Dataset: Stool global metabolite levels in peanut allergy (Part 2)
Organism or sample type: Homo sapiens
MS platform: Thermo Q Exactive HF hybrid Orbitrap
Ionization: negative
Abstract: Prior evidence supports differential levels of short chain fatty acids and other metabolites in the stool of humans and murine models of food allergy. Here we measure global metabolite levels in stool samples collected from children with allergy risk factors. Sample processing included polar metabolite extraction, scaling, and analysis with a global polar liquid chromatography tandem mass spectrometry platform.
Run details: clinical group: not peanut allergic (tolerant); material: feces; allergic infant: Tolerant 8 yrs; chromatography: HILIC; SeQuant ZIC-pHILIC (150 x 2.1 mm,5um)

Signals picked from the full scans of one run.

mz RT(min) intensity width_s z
123.9014 6.98 4.7e4 38 -
80.9641 6.98 3.3e4 17 -
194.9483 7.00 1.3e5 17 -
284.1252 7.00 1.0e5 39 -
216.0333 7.00 7.9e4 17 -
206.1033 7.00 6.2e4 16 -
257.0665 7.00 6.0e4 29 -
87.0297 7.00 5.5e4 16 -
149.0814 7.00 5.5e4 19 -
129.0550 7.00 4.9e4 33 -
91.0543 7.00 4.4e4 26 -
98.0238 7.00 4.0e4 20 -
114.9355 7.00 3.8e4 15 -
144.1025 7.00 3.5e4 8 -
300.1534 7.02 2.4e5 25 -
139.0507 7.02 2.0e5 18 -
165.0412 7.02 1.5e5 17 -
171.0295 7.02 1.1e5 21 -
138.0555 7.02 6.5e4 21 -
201.0763 7.02 6.2e4 41 -
95.9792 7.02 5.9e4 20 -
193.0502 7.02 5.2e4 17 -
245.0778 7.02 5.0e4 16 -
172.0973 7.02 4.8e4 20 -
135.0732 7.02 4.2e4 12 -
232.0821 7.02 4.0e4 24 -
142.0505 7.02 3.9e4 10 -
191.0920 7.02 3.7e4 51 -
173.0944 7.02 3.5e4 16 -
152.0348 7.02 3.5e4 15 -
357.2509 7.02 3.5e4 25 -
217.0714 7.04 1.3e5 30 -
154.0505 7.04 7.0e4 17 -
91.0388 7.04 6.3e4 9 -
162.0590 7.04 5.0e4 12 -
305.1178 7.04 4.3e4 24 -
162.0766 7.04 4.3e4 13 -
270.5764 7.04 4.0e4 22 -
122.0649 7.04 3.9e4 20 -
171.0660 7.04 3.8e4 26 -
243.0510 7.04 3.7e4 29 -
213.1127 7.04 3.5e4 56 -
211.0277 7.06 1.8e5 36 -
254.0669 7.06 1.5e5 20 -
189.0765 7.06 9.5e4 22 -
149.5725 7.06 9.3e4 25 -
149.0270 7.06 7.9e4 12 -
361.2230 7.06 6.2e4 34 -
130.0504 7.06 5.1e4 8 -
201.0512 7.06 3.9e4 20 -
229.0716 7.08 1.8e5 34 -
115.0393 7.08 8.0e4 29 -
116.0709 7.08 7.0e4 22 -
172.0209 7.08 6.7e4 10 -
177.0765 7.08 4.8e4 40 -
127.0394 7.08 4.6e4 12 -
130.0866 7.08 4.3e4 10 -
161.0644 7.08 4.2e4 16 -
180.1075 7.11 1.0e5 24 -
223.0608 7.13 1.9e5 16 1
115.0756 7.13 1.3e5 15 -
147.0657 7.13 4.9e4 16 -
171.1385 7.13 4.9e4 18 -
181.0613 7.13 3.9e4 32 -
131.0707 7.13 3.7e4 8 -
260.1138 7.13 3.6e4 24 -
157.0503 7.13 3.5e4 21 -
90.0265 7.13 3.5e4 14 -
116.0345 7.13 3.4e4 8 -
188.0924 7.15 2.4e5 28 -
133.0499 7.15 1.8e5 25 -
176.0559 7.15 1.0e5 26 -
149.0272 7.15 8.2e4 13 -
73.0395 7.15 7.8e4 7 -
203.1033 7.15 7.3e4 27 -
96.9688 7.15 6.2e4 46 -
387.1085 7.15 4.6e4 11 -
210.0768 7.15 3.9e4 20 -
89.0384 7.15 3.9e4 13 -
361.1141 7.15 3.7e4 25 -
253.0829 7.15 3.6e4 20 -
199.1698 7.15 3.5e4 35 -
157.0128 7.15 3.4e4 17 -
219.0506 7.15 3.4e4 38 -
174.0403 7.18 9.3e4 44 -
92.0206 7.18 4.8e4 24 -
162.0767 7.18 3.7e4 13 -
172.0210 7.20 7.3e4 12 -
170.0455 7.20 5.2e4 24 -
276.1091 7.20 4.4e4 45 -
156.0662 7.20 4.3e4 19 -
204.0662 7.20 3.7e4 23 -
269.1394 7.20 3.5e4 32 -
89.0085 7.20 3.5e4 28 -
90.0267 7.20 3.3e4 32 -
172.0196 7.22 8.1e4 17 -
145.0501 7.22 5.8e4 20 -
258.0982 7.22 5.6e4 30 -
113.0237 7.22 4.7e4 21 -
85.0284 7.22 4.1e4 50 -
94.9627 7.22 3.9e4 56 -
89.0080 7.22 3.8e4 20 -
191.0558 7.24 2.0e5 20 -
321.0826 7.24 1.6e5 20 1
190.0717 7.24 5.9e4 24 -
202.1080 7.24 5.7e4 20 -
227.0669 7.24 5.5e4 29 -
180.1078 7.24 4.0e4 11 -
261.0616 7.24 3.9e4 25 -
88.0395 7.24 3.5e4 17 -
205.0351 7.26 2.4e5 16 1
216.0874 7.26 1.6e5 49 -
146.0453 7.26 1.4e5 20 -
179.0378 7.26 5.8e4 23 -
96.9688 7.26 5.6e4 20 -
128.0347 7.26 5.5e4 18 -
80.0108 7.26 5.1e4 12 -
225.0766 7.26 4.5e4 19 -
177.0400 7.26 4.3e4 23 -
74.9925 7.26 3.7e4 15 -
103.9981 7.26 3.6e4 44 -
149.0815 7.26 3.5e4 11 -
101.0235 7.28 1.4e5 40 -
166.9569 7.28 3.8e4 36 -
387.1409 7.31 3.3e4 40 -
253.1192 7.33 8.9e4 27 -
158.0455 7.33 5.5e4 14 -
193.0172 7.33 5.5e4 19 -
141.0188 7.35 4.0e4 14 -
96.9765 7.35 3.4e4 12 -
414.6682 7.38 4.4e4 45 2
116.0709 7.38 3.8e4 12 -
71.0128 7.38 3.4e4 8 -
151.0395 7.40 1.1e5 23 -
161.0815 7.40 5.4e4 28 -
87.0589 7.40 5.3e4 14 -
94.9961 7.40 3.8e4 30 -
92.0207 7.40 3.8e4 11 -
215.1397 7.40 3.3e4 17 -
197.0563 7.42 6.9e4 24 -
317.1505 7.42 3.8e4 17 -
94.9632 7.42 3.5e4 23 -
244.1293 7.42 3.3e4 26 -
276.1103 7.44 3.5e4 15 3
115.0756 7.47 1.2e5 12 -
368.0834 7.47 1.1e5 17 -
96.9687 7.47 6.3e4 28 -
298.0777 7.47 5.1e4 22 -
91.0541 7.47 4.4e4 51 -
184.0611 7.49 2.3e5 27 -
243.0480 7.49 1.3e5 13 -
90.9703 7.49 9.6e4 44 -
386.0940 7.49 7.7e4 20 -
247.0569 7.49 7.5e4 18 -
172.0069 7.49 4.6e4 20 -
225.0972 7.49 3.4e4 22 -
413.6604 7.49 3.4e4 16 2
143.1071 7.51 1.6e5 63 -
146.9653 7.51 1.3e5 13 -
228.0875 7.51 5.1e4 52 -
259.1186 7.51 4.1e4 75 -
177.0223 7.54 8.7e4 23 -
182.0395 7.54 4.5e4 18 -
173.0453 7.54 4.0e4 9 -
237.0726 7.54 3.3e4 14 -
244.0322 7.56 1.7e5 15 -
204.0339 7.56 9.6e4 15 -
122.0652 7.59 2.5e5 5 -
204.1391 7.59 6.6e4 14 -
297.1342 7.59 5.8e4 15 -
409.1829 7.59 4.7e4 9 -
220.0820 7.59 3.4e4 19 -
123.9880 7.62 2.4e5 19 -
213.0514 7.62 2.1e5 15 -
115.0756 7.62 1.4e5 10 -
303.1182 7.62 1.2e5 17 2
261.0839 7.62 9.1e4 11 -
115.0392 7.62 7.9e4 22 -
73.0172 7.62 7.1e4 23 -
607.2447 7.62 5.2e4 17 -
155.0012 7.62 4.9e4 20 -
386.1317 7.62 4.4e4 11 -
202.1158 7.62 4.4e4 13 -
239.0670 7.64 1.7e5 14 -
198.0882 7.64 1.5e5 13 -
291.0945 7.64 1.0e5 8 -
355.0994 7.64 8.3e4 11 -
87.0293 7.64 7.1e4 29 -
388.1181 7.64 5.8e4 18 -
314.0725 7.64 5.6e4 23 -
308.1347 7.64 4.9e4 11 -
247.0683 7.64 4.4e4 6 -
447.1774 7.64 3.8e4 13 -
192.0872 7.64 3.5e4 14 -
236.0596 7.67 2.3e5 11 1
127.0392 7.67 2.0e5 8 -
196.0723 7.67 1.9e5 11 -
157.0500 7.67 1.7e5 11 -
244.0825 7.67 1.0e5 16 -
257.0666 7.67 9.7e4 23 -
